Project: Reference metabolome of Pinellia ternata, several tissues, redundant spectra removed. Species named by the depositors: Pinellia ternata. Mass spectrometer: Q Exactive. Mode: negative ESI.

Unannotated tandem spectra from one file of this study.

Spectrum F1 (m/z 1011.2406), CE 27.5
-----
m/z=563.1403 abundance=100
m/z=353.0665 abundance=21
m/z=383.0772 abundance=17
m/z=297.0764 abundance=10
m/z=447.0928 abundance=9
m/z=443.0981 abundance=8
m/z=473.1093 abundance=6
m/z=327.0506 abundance=4
m/z=325.0713 abundance=4
m/z=357.0610 abundance=4
m/z=365.0670 abundance=4
-----

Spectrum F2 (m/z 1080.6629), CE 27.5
-----
m/z=504.3099 abundance=100
m/z=279.2329 abundance=78
m/z=561.3308 abundance=31
m/z=78.9590 abundance=13
m/z=224.0693 abundance=7
m/z=561.2568 abundance=3
-----

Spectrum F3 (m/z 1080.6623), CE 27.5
-----
m/z=504.3095 abundance=100
m/z=279.2328 abundance=83
m/z=561.3306 abundance=37
m/z=78.9590 abundance=5
-----

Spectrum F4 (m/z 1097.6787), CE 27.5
-----
m/z=504.3097 abundance=100
m/z=279.2329 abundance=94
m/z=578.2707 abundance=19
m/z=577.2689 abundance=19
m/z=78.9590 abundance=16
m/z=80.9652 abundance=10
m/z=224.0693 abundance=8
m/z=225.0072 abundance=5
m/z=152.9958 abundance=4
m/z=578.3494 abundance=4
-----

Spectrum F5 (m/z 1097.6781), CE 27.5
-----
m/z=279.2328 abundance=100
m/z=504.3096 abundance=90
m/z=577.2689 abundance=14
m/z=578.2714 abundance=14
m/z=80.9652 abundance=8
m/z=78.9591 abundance=6
m/z=578.3490 abundance=4
m/z=225.0075 abundance=3
-----

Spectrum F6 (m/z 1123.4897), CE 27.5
-----
m/z=481.2572 abundance=100
m/z=245.0430 abundance=76
m/z=152.9959 abundance=64
m/z=78.9590 abundance=49
m/z=253.2173 abundance=34
m/z=1123.4902 abundance=32
m/z=171.0065 abundance=18
m/z=96.9695 abundance=3
m/z=227.0325 abundance=3
-----

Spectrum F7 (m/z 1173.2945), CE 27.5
-----
m/z=593.1510 abundance=100
m/z=579.1353 abundance=53
m/z=353.0665 abundance=34
m/z=383.0772 abundance=23
m/z=369.0613 abundance=19
m/z=399.0717 abundance=15
m/z=297.0766 abundance=14
m/z=473.1090 abundance=9
m/z=325.0717 abundance=6
m/z=339.0515 abundance=5
m/z=311.0555 abundance=5
m/z=489.1037 abundance=5
m/z=365.0661 abundance=4
m/z=413.0874 abundance=4
-----

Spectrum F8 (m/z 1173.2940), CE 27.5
-----
m/z=579.1349 abundance=100
m/z=593.1508 abundance=77
m/z=369.0613 abundance=29
m/z=353.0664 abundance=29
m/z=399.0717 abundance=29
m/z=383.0769 abundance=21
m/z=297.0762 abundance=11
m/z=489.1039 abundance=10
m/z=339.0509 abundance=7
m/z=429.0823 abundance=7
m/z=473.1084 abundance=7
m/z=311.0558 abundance=6
m/z=313.0715 abundance=6
m/z=312.0637 abundance=5
-----

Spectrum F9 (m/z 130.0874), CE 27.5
-----
m/z=130.0874 abundance=100
m/z=69.2107 abundance=9
m/z=84.0821 abundance=2
m/z=102.9653 abundance=2
m/z=54.4078 abundance=2
m/z=68.7148 abundance=2
m/z=102.5145 abundance=2
m/z=54.0942 abundance=1
m/z=88.6040 abundance=1
-----

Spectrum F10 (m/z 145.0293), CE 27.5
-----
m/z=117.0347 abundance=100
m/z=145.0295 abundance=51
m/z=118.0377 abundance=5
-----

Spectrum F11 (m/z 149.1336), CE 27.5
-----
m/z=94.9931 abundance=100
m/z=104.9774 abundance=37
m/z=121.0296 abundance=19
m/z=59.0137 abundance=6
m/z=89.0244 abundance=4
m/z=58.9719 abundance=4
-----

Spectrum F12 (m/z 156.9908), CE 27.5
-----
m/z=59.0138 abundance=100
-----

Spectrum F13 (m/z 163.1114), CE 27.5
-----
m/z=163.1129 abundance=100
m/z=61.9881 abundance=4
m/z=67.2765 abundance=3
m/z=146.6636 abundance=3
m/z=61.5672 abundance=2
m/z=61.3977 abundance=2
-----

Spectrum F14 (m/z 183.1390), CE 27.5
-----
m/z=183.1389 abundance=100
-----

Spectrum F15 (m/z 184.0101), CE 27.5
-----
m/z=184.0100 abundance=100
m/z=140.0207 abundance=39
m/z=59.0137 abundance=11
m/z=141.9998 abundance=9
m/z=119.8950 abundance=6
-----

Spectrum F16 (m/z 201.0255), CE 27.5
-----
m/z=59.0138 abundance=100
m/z=201.0255 abundance=15
m/z=157.0357 abundance=7
-----

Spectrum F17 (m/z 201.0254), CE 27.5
-----
m/z=59.0138 abundance=100
m/z=201.0255 abundance=14
m/z=157.0356 abundance=6
-----

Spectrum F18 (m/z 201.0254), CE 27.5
-----
m/z=59.0138 abundance=100
m/z=201.0254 abundance=16
m/z=157.0356 abundance=6
-----

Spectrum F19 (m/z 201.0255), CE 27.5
-----
m/z=59.0138 abundance=100
m/z=201.0253 abundance=13
m/z=157.0357 abundance=6
-----

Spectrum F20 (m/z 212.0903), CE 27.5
-----
m/z=130.0874 abundance=100
m/z=59.0138 abundance=3
-----

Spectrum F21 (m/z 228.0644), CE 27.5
-----
m/z=130.0874 abundance=100
m/z=59.0138 abundance=3
-----

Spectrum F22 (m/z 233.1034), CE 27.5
-----
m/z=233.1033 abundance=100
m/z=217.0720 abundance=88
m/z=149.0095 abundance=66
m/z=134.9940 abundance=7
m/z=74.9907 abundance=6
m/z=218.0729 abundance=4
m/z=161.0638 abundance=3
-----

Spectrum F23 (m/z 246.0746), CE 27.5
-----
m/z=164.0717 abundance=100
m/z=147.0453 abundance=39
m/z=72.0091 abundance=12
m/z=246.0755 abundance=4
m/z=59.0138 abundance=4
m/z=165.0751 abundance=3
-----

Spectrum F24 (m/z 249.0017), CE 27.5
-----
m/z=105.0193 abundance=100
m/z=75.0087 abundance=5
m/z=72.9931 abundance=3
-----

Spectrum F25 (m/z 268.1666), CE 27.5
-----
m/z=186.9561 abundance=100
m/z=70.3999 abundance=94
m/z=237.3699 abundance=65
m/z=71.5172 abundance=59
m/z=106.3734 abundance=57
m/z=157.7311 abundance=57
m/z=153.1627 abundance=54
m/z=89.2474 abundance=52
m/z=65.1804 abundance=51
m/z=141.5385 abundance=50
-----

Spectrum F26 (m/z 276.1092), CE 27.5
-----
m/z=194.9281 abundance=100
m/z=152.9178 abundance=63
m/z=233.1045 abundance=39
m/z=239.8001 abundance=36
m/z=199.8652 abundance=33
m/z=99.0792 abundance=31
m/z=161.9108 abundance=28
m/z=162.1890 abundance=28
m/z=64.0278 abundance=27
m/z=126.8994 abundance=27
-----

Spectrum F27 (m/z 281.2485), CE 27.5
-----
m/z=281.2485 abundance=100
m/z=71.2115 abundance=2
m/z=128.1214 abundance=2
m/z=239.9315 abundance=2
m/z=225.4243 abundance=2
m/z=277.5974 abundance=2
-----

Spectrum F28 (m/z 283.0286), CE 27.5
-----
m/z=59.0138 abundance=100
m/z=201.0255 abundance=91
m/z=141.9997 abundance=17
m/z=184.0100 abundance=6
m/z=202.0269 abundance=6
m/z=157.0358 abundance=6
-----

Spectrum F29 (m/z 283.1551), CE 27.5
-----
m/z=96.9601 abundance=100
m/z=59.0138 abundance=36
m/z=203.1287 abundance=5
-----

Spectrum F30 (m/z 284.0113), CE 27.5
-----
m/z=141.9996 abundance=100
m/z=284.0112 abundance=48
m/z=184.0101 abundance=31
m/z=59.0138 abundance=7
m/z=143.0008 abundance=4
m/z=99.9891 abundance=4
m/z=202.0269 abundance=4
-----

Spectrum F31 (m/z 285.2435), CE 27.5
-----
m/z=285.2428 abundance=100
m/z=239.2381 abundance=54
m/z=92.9279 abundance=24
m/z=94.9249 abundance=11
m/z=202.9410 abundance=7
m/z=139.1072 abundance=7
m/z=133.0297 abundance=7
m/z=81.9537 abundance=6
m/z=57.0243 abundance=5
m/z=116.9290 abundance=5
m/z=52.9354 abundance=5
-----

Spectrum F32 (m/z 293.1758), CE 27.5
-----
m/z=221.1546 abundance=100
m/z=236.1054 abundance=70
m/z=220.1469 abundance=49
m/z=59.0138 abundance=28
m/z=293.1760 abundance=10
m/z=233.1035 abundance=9
m/z=71.0138 abundance=8
m/z=192.1160 abundance=7
m/z=205.1236 abundance=5
m/z=222.1584 abundance=5
m/z=237.1097 abundance=4
m/z=177.0921 abundance=4
m/z=217.0719 abundance=3
-----

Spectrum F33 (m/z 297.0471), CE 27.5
-----
m/z=297.0470 abundance=100
m/z=149.0095 abundance=44
m/z=264.9844 abundance=24
m/z=89.0428 abundance=7
m/z=281.0160 abundance=6
m/z=74.9907 abundance=5
m/z=223.0282 abundance=5
m/z=282.9963 abundance=3
m/z=93.0012 abundance=2
m/z=265.9853 abundance=2
m/z=150.0099 abundance=2
m/z=183.0121 abundance=2
-----

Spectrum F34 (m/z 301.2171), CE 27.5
-----
m/z=301.2172 abundance=100
m/z=257.2272 abundance=24
m/z=61.9882 abundance=22
m/z=59.0136 abundance=17
m/z=116.9284 abundance=12
m/z=92.9282 abundance=11
m/z=203.1799 abundance=8
-----

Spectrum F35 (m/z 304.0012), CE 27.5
-----
m/z=61.9883 abundance=100
m/z=59.0138 abundance=25
m/z=161.9895 abundance=21
m/z=304.0016 abundance=13
m/z=161.0120 abundance=11
m/z=160.0163 abundance=10
m/z=161.9629 abundance=7
m/z=203.9998 abundance=5
m/z=162.9654 abundance=4
m/z=159.0149 abundance=4
-----

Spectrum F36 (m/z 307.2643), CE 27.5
-----
m/z=307.2641 abundance=100
m/z=69.9408 abundance=7
m/z=50.1497 abundance=4
m/z=98.2259 abundance=3
m/z=164.6566 abundance=3
m/z=62.7786 abundance=3
m/z=83.3372 abundance=3
m/z=139.6361 abundance=3
m/z=66.3967 abundance=3
m/z=84.7638 abundance=3
-----

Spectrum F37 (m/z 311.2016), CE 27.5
-----
m/z=149.0971 abundance=100
m/z=311.2000 abundance=55
m/z=150.1005 abundance=5
-----

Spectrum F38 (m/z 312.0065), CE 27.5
-----
m/z=169.9945 abundance=100
m/z=141.9996 abundance=58
m/z=184.0101 abundance=22
m/z=170.9911 abundance=10
m/z=170.9781 abundance=9
m/z=126.0045 abundance=6
m/z=171.0132 abundance=5
m/z=117.0046 abundance=5
m/z=168.9917 abundance=5
m/z=312.0066 abundance=4
m/z=59.0136 abundance=4
m/z=143.0011 abundance=4
m/z=167.9960 abundance=4
-----

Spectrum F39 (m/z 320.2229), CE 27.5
-----
m/z=61.9883 abundance=100
m/z=119.9474 abundance=62
m/z=116.9283 abundance=25
m/z=92.9279 abundance=19
m/z=146.9655 abundance=17
m/z=160.8426 abundance=17
m/z=218.8679 abundance=16
-----

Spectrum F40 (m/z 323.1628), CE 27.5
-----
m/z=59.0137 abundance=100
m/z=96.9604 abundance=36
m/z=278.2709 abundance=33
m/z=148.0776 abundance=33
m/z=94.0648 abundance=27
-----

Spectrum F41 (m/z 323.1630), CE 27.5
-----
m/z=59.0138 abundance=100
m/z=305.1768 abundance=73
m/z=185.1182 abundance=38
m/z=113.0237 abundance=37
m/z=196.9195 abundance=31
m/z=59.9850 abundance=24
-----

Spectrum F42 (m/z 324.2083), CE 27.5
-----
m/z=183.0121 abundance=100
m/z=61.9882 abundance=58
m/z=238.8366 abundance=29
m/z=116.9285 abundance=22
m/z=146.9661 abundance=18
m/z=96.9607 abundance=16
-----

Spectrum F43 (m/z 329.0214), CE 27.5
-----
m/z=187.0098 abundance=100
m/z=159.0149 abundance=54
m/z=59.0138 abundance=40
m/z=96.9601 abundance=15
m/z=201.0254 abundance=13
m/z=138.9373 abundance=11
m/z=188.0066 abundance=10
m/z=186.0063 abundance=9
m/z=185.0119 abundance=8
m/z=256.9633 abundance=8
m/z=241.0058 abundance=8
m/z=136.9401 abundance=7
m/z=287.0102 abundance=6
m/z=329.0224 abundance=6
-----

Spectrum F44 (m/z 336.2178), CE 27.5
-----
m/z=293.2124 abundance=100
m/z=70.3044 abundance=43
m/z=98.2241 abundance=39
m/z=70.3077 abundance=32
m/z=180.0788 abundance=24
m/z=52.5163 abundance=23
m/z=98.1533 abundance=22
m/z=87.3329 abundance=21
-----

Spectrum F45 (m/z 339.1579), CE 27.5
-----
m/z=59.0138 abundance=100
m/z=223.0974 abundance=96
m/z=130.0878 abundance=93
m/z=167.0616 abundance=91
m/z=179.1076 abundance=80
m/z=177.0191 abundance=75
m/z=133.0295 abundance=71
m/z=277.1461 abundance=69
m/z=160.0168 abundance=61
m/z=134.0619 abundance=60
m/z=71.0137 abundance=52
m/z=278.0927 abundance=48
m/z=279.0303 abundance=47
m/z=115.0032 abundance=47
-----

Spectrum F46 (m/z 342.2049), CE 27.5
-----
m/z=342.2050 abundance=100
m/z=116.9287 abundance=16
m/z=61.9883 abundance=10
m/z=119.9471 abundance=9
m/z=92.9280 abundance=8
m/z=252.9078 abundance=5
-----

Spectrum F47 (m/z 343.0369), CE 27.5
-----
m/z=201.0254 abundance=100
m/z=59.0138 abundance=93
m/z=202.0271 abundance=9
m/z=157.0356 abundance=7
m/z=343.0368 abundance=3
-----

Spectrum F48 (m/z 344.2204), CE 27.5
-----
m/z=344.2201 abundance=100
m/z=256.2366 abundance=89
m/z=255.2329 abundance=25
m/z=72.9930 abundance=11
m/z=64.9628 abundance=9
m/z=85.0193 abundance=9
m/z=102.9553 abundance=9
-----

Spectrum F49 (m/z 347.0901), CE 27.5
-----
m/z=59.0136 abundance=100
m/z=89.0244 abundance=59
m/z=61.9882 abundance=53
m/z=276.7058 abundance=39
m/z=85.0628 abundance=36
m/z=74.9008 abundance=35
-----

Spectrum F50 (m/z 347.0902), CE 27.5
-----
m/z=78.9591 abundance=100
m/z=70.3161 abundance=98
m/z=59.0137 abundance=77
m/z=56.0931 abundance=62
m/z=128.2818 abundance=61
m/z=161.1347 abundance=57
m/z=124.2323 abundance=51
m/z=128.2165 abundance=50
-----

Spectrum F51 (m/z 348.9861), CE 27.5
-----
m/z=61.9883 abundance=100
m/z=206.9745 abundance=48
m/z=205.9974 abundance=8
m/z=205.0012 abundance=5
-----

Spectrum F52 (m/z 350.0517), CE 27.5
-----
m/z=61.9883 abundance=100
-----

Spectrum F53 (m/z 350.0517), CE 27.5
-----
m/z=61.9883 abundance=100
-----

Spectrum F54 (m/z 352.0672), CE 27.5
-----
m/z=61.9883 abundance=100
m/z=69.3392 abundance=3
-----

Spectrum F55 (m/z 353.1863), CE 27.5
-----
m/z=353.1862 abundance=100
m/z=295.2274 abundance=48
m/z=195.1391 abundance=13
m/z=277.2174 abundance=8
m/z=75.0087 abundance=6
m/z=296.2317 abundance=4
m/z=61.9884 abundance=3
m/z=317.2113 abundance=3
m/z=251.8160 abundance=2
m/z=73.9895 abundance=2
m/z=153.0297 abundance=2
-----

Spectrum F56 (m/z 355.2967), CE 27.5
-----
m/z=337.2166 abundance=100
m/z=316.3627 abundance=18
m/z=317.8102 abundance=17
m/z=233.9996 abundance=16
m/z=61.9885 abundance=16
-----

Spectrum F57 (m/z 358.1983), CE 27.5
-----
m/z=358.1964 abundance=100
m/z=242.1873 abundance=55
m/z=88.0404 abundance=29
m/z=115.0036 abundance=27
m/z=116.0718 abundance=24
m/z=71.0138 abundance=23
m/z=243.1698 abundance=22
m/z=59.0138 abundance=19
m/z=130.0874 abundance=18
m/z=135.0453 abundance=18
m/z=129.1034 abundance=16
m/z=179.0349 abundance=14
m/z=180.1030 abundance=10
m/z=132.0302 abundance=10
-----

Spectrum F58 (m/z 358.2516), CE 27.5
-----
m/z=70.5224 abundance=100
m/z=287.5496 abundance=66
m/z=335.9252 abundance=64
m/z=64.4085 abundance=63
m/z=116.6847 abundance=63
m/z=98.5111 abundance=58
m/z=57.6139 abundance=56
m/z=66.3948 abundance=54
m/z=96.1849 abundance=53
m/z=96.1429 abundance=52
-----

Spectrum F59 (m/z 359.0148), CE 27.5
-----
m/z=217.0030 abundance=100
m/z=59.0138 abundance=99
m/z=201.0253 abundance=27
m/z=174.9926 abundance=26
m/z=359.0165 abundance=5
m/z=218.0058 abundance=4
m/z=153.0193 abundance=3
-----

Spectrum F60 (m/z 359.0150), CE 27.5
-----
m/z=217.0030 abundance=100
m/z=59.0138 abundance=90
m/z=359.0162 abundance=25
m/z=201.0255 abundance=24
m/z=174.9925 abundance=23
m/z=317.0061 abundance=13
m/z=274.9960 abundance=8
m/z=218.0065 abundance=4
-----
